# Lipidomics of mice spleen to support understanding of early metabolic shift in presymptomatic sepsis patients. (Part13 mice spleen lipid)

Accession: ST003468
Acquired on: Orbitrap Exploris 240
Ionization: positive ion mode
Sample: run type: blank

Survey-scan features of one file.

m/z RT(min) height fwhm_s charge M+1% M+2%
630.193 14.47 2.2e5 11 - - -
1084.305 14.47 2.2e5 8 - - -
396.332 14.47 2.0e5 12 - - -
446.121 14.47 1.9e5 8 - - -
950.285 14.49 4.6e5 4 - - -
1085.305 14.49 3.4e5 5 1 83 -
777.234 14.49 3.3e5 8 - - -
528.411 14.49 3.1e5 47 - - -
593.598 14.49 2.9e5 34 - - -
1458.313 14.49 2.8e5 16 - - -
452.395 14.49 2.6e5 55 - - -
759.226 14.49 2.2e5 12 - - -
408.368 14.49 1.9e5 7 - - -
1100.213 14.50 6.5e5 5 - - -
1224.341 14.50 4.3e5 12 - - -
463.131 14.50 3.1e5 53 - - -
1342.275 14.52 2.0e5 5 - - -
967.225 14.52 1.5e5 3 - - -
1040.245 14.53 1.2e6 3 1 96 97
1294.284 14.53 7.6e5 7 1 128 -
867.710 14.53 2.5e5 4 - - -
1351.431 14.53 2.3e5 4 1 118 81
1299.283 14.53 2.1e5 8 - - -
1194.259 14.53 1.8e5 3 - - -
1444.281 14.53 1.7e5 3 1 113 -
924.270 14.53 1.6e5 6 - - -
1293.275 14.53 1.6e5 4 - - -
1235.365 14.54 7.8e5 3 1 100 67
1234.364 14.54 5.9e5 3 - - -
1102.302 14.54 2.6e5 5 - - -
1432.346 14.54 2.0e5 5 - - -
1301.363 14.54 1.6e5 3 - - -
1251.232 14.55 3.8e5 7 - - -
1288.190 14.55 2.8e5 5 1 83 -
1100.305 14.55 2.2e5 4 - - -
698.255 14.55 2.1e5 9 - - -
1307.289 14.55 1.8e5 5 - - -
1291.187 14.55 1.7e5 5 - - -
1368.280 14.56 3.8e5 4 - - -
850.251 14.56 1.6e5 4 - - -
1357.315 14.57 1.7e6 23 1 110 83
962.322 14.57 1.1e6 3 1 94 86
1328.320 14.57 6.7e5 18 1 54 19
1369.277 14.57 5.4e5 3 1 94 -
1372.279 14.57 2.4e5 4 - - -
470.369 14.57 2.2e5 18 - - -
699.257 14.57 2.1e5 9 - - -
521.328 14.57 1.7e5 5 - - -
844.277 14.58 6.8e5 4 1 78 60
723.534 14.58 2.9e5 14 - - -
283.175 14.58 2.7e5 110 - - -
569.434 14.58 2.7e5 11 - - -
748.545 14.58 2.4e5 3 - - -
543.340 14.58 1.9e5 10 - - -
701.526 14.58 1.9e5 10 - - -
1418.372 14.58 1.7e5 12 - - -
1216.402 14.59 2.0e6 4 1 111 -
1229.402 14.59 8.5e5 4 - - -
1111.287 14.59 5.7e5 3 1 99 -
1429.378 14.59 5.6e5 3 1 127 -
1215.385 14.59 5.3e5 3 - - -
1175.351 14.59 3.4e5 3 - - -
702.533 14.59 3.0e5 5 - - -
429.089 14.59 2.9e5 8 - - -
227.451 14.59 2.4e5 3 - - -
1459.314 14.59 2.0e5 10 - - -
1254.229 14.59 1.9e5 9 - - -
304.896 14.59 1.9e5 20 - - -
778.912 14.59 1.8e5 12 - - -
925.270 14.59 1.8e5 9 - - -
657.586 14.59 1.8e5 10 - - -
700.427 14.59 1.7e5 18 - - -
685.204 14.59 1.5e5 39 - - -
522.204 14.59 1.4e5 8 - - -
1230.408 14.61 2.1e6 3 1 100 75
1356.320 14.61 1.4e6 8 - - -
203.086 14.61 7.8e5 3 - - -
685.436 14.61 3.1e5 23 - - -
658.510 14.61 3.0e5 5 - - -
1174.349 14.61 2.8e5 3 - - -
600.468 14.61 2.8e5 14 - - -
755.221 14.61 2.2e5 5 - - -
660.489 14.61 2.1e5 13 - - -
297.098 14.61 2.1e5 3 - - -
297.598 14.61 2.0e5 3 - - -
297.348 14.61 1.9e5 3 - - -
1404.244 14.61 1.7e5 9 - - -
425.914 14.61 1.7e5 9 - - -
394.353 14.61 1.6e5 37 - - -
1252.331 14.61 1.6e5 5 - - -
628.384 14.61 1.4e5 4 - - -
832.279 14.62 8.1e5 5 - - -
833.279 14.62 7.5e5 4 - - -
1354.335 14.62 4.5e5 4 1 129 -
1312.302 14.62 3.1e5 14 - - -
704.517 14.62 3.1e5 11 - - -
459.362 14.62 1.6e5 15 - - -
852.250 14.62 1.4e5 9 - - -
1260.377 14.63 1.0e6 4 1 114 -
1130.332 14.63 9.8e5 4 1 101 87
834.277 14.63 6.5e5 3 1 69 -
1042.244 14.63 4.9e5 3 - - -
1248.340 14.63 4.1e5 5 1 92 92
1234.323 14.63 3.5e5 5 1 105 79
1247.342 14.63 3.0e5 3 - - -
1084.345 14.65 6.4e5 3 1 107 97
1380.421 14.65 2.2e5 6 1 132 -
1250.235 14.66 3.0e5 3 - - -
484.385 14.66 2.8e5 102 - - -
619.528 14.66 1.6e5 16 - - -
1056.277 14.67 2.3e6 4 1 97 93
468.390 14.67 3.1e5 212 - - -
616.463 14.67 2.7e5 29 - - -
1072.308 14.67 2.7e5 18 - - -
520.333 14.67 2.0e5 21 - - -
1249.235 14.67 1.9e5 3 - - -
1253.230 14.67 1.9e5 3 - - -
354.285 14.67 1.7e5 50 - - -
446.121 14.67 1.6e5 21 - - -
1443.218 14.68 1.6e6 3 1 122 88
1443.641 14.68 1.3e6 4 1 135 -
1463.327 14.68 1.2e6 3 1 145 -
1446.637 14.68 1.0e6 3 - - -
1443.098 14.68 7.2e5 3 2 140 -
1407.360 14.68 6.3e5 3 1 119 -
359.029 14.68 5.7e5 3 - - -
223.064 14.68 5.5e5 111 - - -
361.224 14.68 2.9e5 3 - - -
360.608 14.68 2.7e5 3 - - -
331.248 14.68 1.9e5 18 - - -
788.479 14.68 1.6e5 21 - - -
519.139 14.68 1.4e5 6 - - -
1443.166 14.69 1.9e6 3 1 120 86
1442.166 14.69 1.2e6 3 - - -
1483.425 14.69 9.0e5 4 - - -
1469.427 14.69 8.3e5 3 - - -
299.062 14.69 5.7e5 5 - - -
355.070 14.69 5.5e5 5 1 32 -
1427.376 14.69 5.0e5 3 1 138 -
1191.269 14.69 3.0e5 6 1 92 68
268.978 14.69 2.8e5 4 - - -
540.447 14.69 2.7e5 20 - - -
360.858 14.69 2.6e5 3 - - -
361.108 14.69 2.6e5 4 2 64 -
818.276 14.69 2.6e5 10 - - -
1456.413 14.69 2.5e5 4 1 97 92
750.557 14.69 2.4e5 12 - - -
558.422 14.69 2.1e5 41 - - -
759.227 14.69 2.1e5 36 - - -
926.271 14.69 2.0e5 11 - - -
748.547 14.69 1.9e5 6 - - -
744.453 14.69 1.8e5 19 - - -
936.568 14.69 1.7e5 42 - - -
1040.336 14.69 1.6e5 9 - - -
686.440 14.69 1.5e5 20 - - -
527.435 14.69 1.5e5 10 - - -
536.166 14.69 1.5e5 33 - - -
602.448 14.69 1.4e5 12 - - -
361.093 14.69 1.4e5 4 - - -
597.224 14.69 1.4e5 7 - - -
1385.290 14.70 1.5e6 4 - - -
1412.372 14.70 7.7e5 8 - - -
1476.339 14.70 7.2e5 16 - - -
1388.285 14.70 3.8e5 3 - - -
440.358 14.70 3.5e5 10 - - -
703.215 14.70 2.9e5 57 - - -
1342.276 14.70 2.6e5 9 - - -
1190.269 14.70 2.3e5 8 - - -
1398.342 14.70 2.2e5 8 - - -
850.251 14.70 2.1e5 11 1 85 -
274.274 14.70 2.1e5 257 - - -
216.923 14.70 1.6e5 10 - - -
373.099 14.70 1.6e5 35 - - -
805.493 14.70 1.5e5 6 - - -
1416.277 14.71 1.8e6 22 - - -
1414.372 14.71 8.7e5 11 1 83 -
658.511 14.71 1.8e5 55 - - -
533.280 14.71 1.8e5 73 - - -
924.270 14.71 1.6e5 25 - - -
1341.278 14.73 1.8e5 12 - - -
1064.536 14.74 1.7e5 3 - - -
1413.374 14.75 8.6e5 10 - - -
1202.409 14.75 7.8e5 3 1 61 51
1361.307 14.75 6.7e5 6 1 49 24
1200.411 14.75 5.6e5 4 1 113 -
1173.377 14.75 3.8e5 4 1 105 78
1172.377 14.75 3.1e5 3 - - -
1186.379 14.75 2.8e5 3 1 101 -
844.276 14.75 2.2e5 3 - - -
778.585 14.75 2.1e5 18 - - -
966.263 14.76 2.2e6 3 1 84 74
996.309 14.76 8.1e5 4 1 98 81
734.666 14.76 2.0e5 6 1 53 -
1022.325 14.76 2.0e5 3 - - -
1024.315 14.76 1.9e5 6 1 88 81
756.645 14.76 1.5e5 4 - - -
1477.344 14.77 3.9e5 12 1 53 -
1064.426 14.77 2.7e5 3 1 93 88
720.874 14.77 1.5e5 5 - - -
846.293 14.78 9.1e5 4 1 75 73
